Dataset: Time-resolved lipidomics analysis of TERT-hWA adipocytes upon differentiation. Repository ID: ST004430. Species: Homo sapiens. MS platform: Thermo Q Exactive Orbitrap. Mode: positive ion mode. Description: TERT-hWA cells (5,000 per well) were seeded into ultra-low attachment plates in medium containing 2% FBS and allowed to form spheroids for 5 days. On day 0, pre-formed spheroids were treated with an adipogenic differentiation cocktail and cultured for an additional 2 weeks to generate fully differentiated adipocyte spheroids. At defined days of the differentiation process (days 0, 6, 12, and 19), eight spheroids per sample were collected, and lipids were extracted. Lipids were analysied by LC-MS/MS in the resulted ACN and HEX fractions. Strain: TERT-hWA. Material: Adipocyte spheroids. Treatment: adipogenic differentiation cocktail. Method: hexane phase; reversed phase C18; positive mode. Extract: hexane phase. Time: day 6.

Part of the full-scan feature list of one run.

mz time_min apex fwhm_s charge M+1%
405.3345 8.19 3.4e4 24 - -
483.2921 8.19 3.2e4 16 - -
385.2354 8.19 3.2e4 84 - -
375.0670 8.19 2.7e4 122 - -
654.2480 8.24 8.6e4 19 1 59
462.1475 8.24 6.4e4 173 - -
513.3368 8.24 4.5e4 30 - -
640.8345 8.24 3.1e4 21 - -
252.9976 8.24 2.5e4 32 - -
497.3613 8.29 1.9e5 35 1 36
475.3792 8.29 1.8e5 35 1 34
585.3579 8.33 9.8e4 19 1 60
578.3743 8.33 5.2e4 11 - -
484.8019 8.33 3.4e4 59 - -
284.2225 8.33 2.8e4 81 - -
283.1757 8.33 2.6e4 113 - -
592.4375 8.37 2.5e5 8 1 43
569.3637 8.37 2.4e5 13 1 35
513.3014 8.37 1.8e5 19 1 44
558.3592 8.37 1.5e5 11 - -
535.2831 8.37 9.6e4 11 - -
696.4758 8.37 4.5e4 14 - -
288.9558 8.37 2.8e4 60 - -
253.2162 8.37 2.5e4 27 - -
569.3859 8.42 1.8e5 16 1 35
564.4303 8.42 1.3e5 16 - -
724.5078 8.42 1.1e5 19 1 44
332.3316 8.42 7.7e4 27 - -
592.4616 8.42 6.2e4 19 - -
679.4501 8.42 5.6e4 16 - -
409.2724 8.42 3.5e4 143 - -
701.4324 8.42 2.9e4 11 - -
260.1942 8.42 2.4e4 49 - -
482.2884 8.46 3.2e4 154 - -
392.7964 8.46 2.6e4 49 - -
408.3328 8.46 2.1e4 19 - -
277.2164 8.51 3.8e4 19 - -
461.3064 8.55 9.8e4 11 - -
548.5259 8.55 6.1e4 16 - -
257.1000 8.55 2.3e4 16 - -
722.5290 8.60 1.3e5 11 - -
677.4708 8.60 1.2e5 11 1 53
394.4050 8.60 8.3e4 11 - -
404.4106 8.60 5.0e4 16 - -
294.8665 8.60 2.5e4 14 - -
507.8599 8.60 2.3e4 16 - -
552.7903 8.60 2.2e4 24 - -
432.2817 8.60 2.2e4 40 - -
356.3530 8.60 2.1e4 24 - -
608.4688 8.65 2.4e5 13 1 41
506.4008 8.65 1.8e5 13 - -
346.0100 8.65 2.4e4 14 - -
1194.8211 8.69 2.2e5 11 1 94
519.3845 8.69 7.4e4 11 - -
497.2590 8.69 3.2e4 146 - -
328.2486 8.69 2.4e4 16 - -
493.3325 8.73 6.8e4 11 - -
489.3951 8.73 4.0e4 33 - -
421.8894 8.73 3.0e4 105 - -
283.1512 8.73 2.8e4 67 - -
253.1426 8.73 2.4e4 67 - -
284.9938 8.73 2.0e4 19 - -
609.3962 8.78 1.1e5 11 - -
383.3316 8.78 6.6e4 16 - -
654.4543 8.78 5.3e4 14 - -
481.4739 8.78 5.0e4 24 - -
511.3772 8.78 4.3e4 35 - -
349.0606 8.78 2.6e4 78 - -
268.1549 8.78 2.3e4 27 - -
422.3426 8.82 2.2e5 14 1 35
662.4794 8.82 1.1e5 11 - -
690.5105 8.82 7.7e4 11 - -
631.4741 8.87 6.5e4 11 - -
676.5315 8.87 4.1e4 11 - -
499.2902 8.92 4.7e4 19 - -
283.2262 8.92 2.9e4 156 - -
358.3321 8.92 2.8e4 87 - -
489.8772 8.92 2.2e4 35 - -
754.5059 8.96 2.0e5 11 1 62
782.5372 8.96 1.7e5 11 - -
733.4480 8.96 1.0e5 8 - -
778.5059 8.96 9.4e4 11 - -
436.4004 8.96 2.6e4 35 - -
285.1313 8.96 2.4e4 27 - -
294.2281 8.96 2.3e4 41 - -
563.2782 9.01 5.3e4 11 - -
365.3463 9.01 2.8e4 25 - -
434.7813 9.05 3.0e4 25 - -
563.3708 9.05 3.0e4 114 - -
311.1471 9.05 2.8e4 92 - -
267.2321 9.05 2.4e4 19 - -
368.2651 9.05 2.4e4 16 - -
321.2059 9.05 2.2e4 11 - -
607.3924 9.09 1.5e5 11 - -
624.4189 9.09 1.4e5 11 - -
629.3733 9.09 1.1e5 16 - -
713.4574 9.09 9.5e4 41 1 62
604.4010 9.09 9.4e4 11 - -
729.4505 9.09 5.9e4 11 - -
352.1034 9.09 2.7e4 33 - -
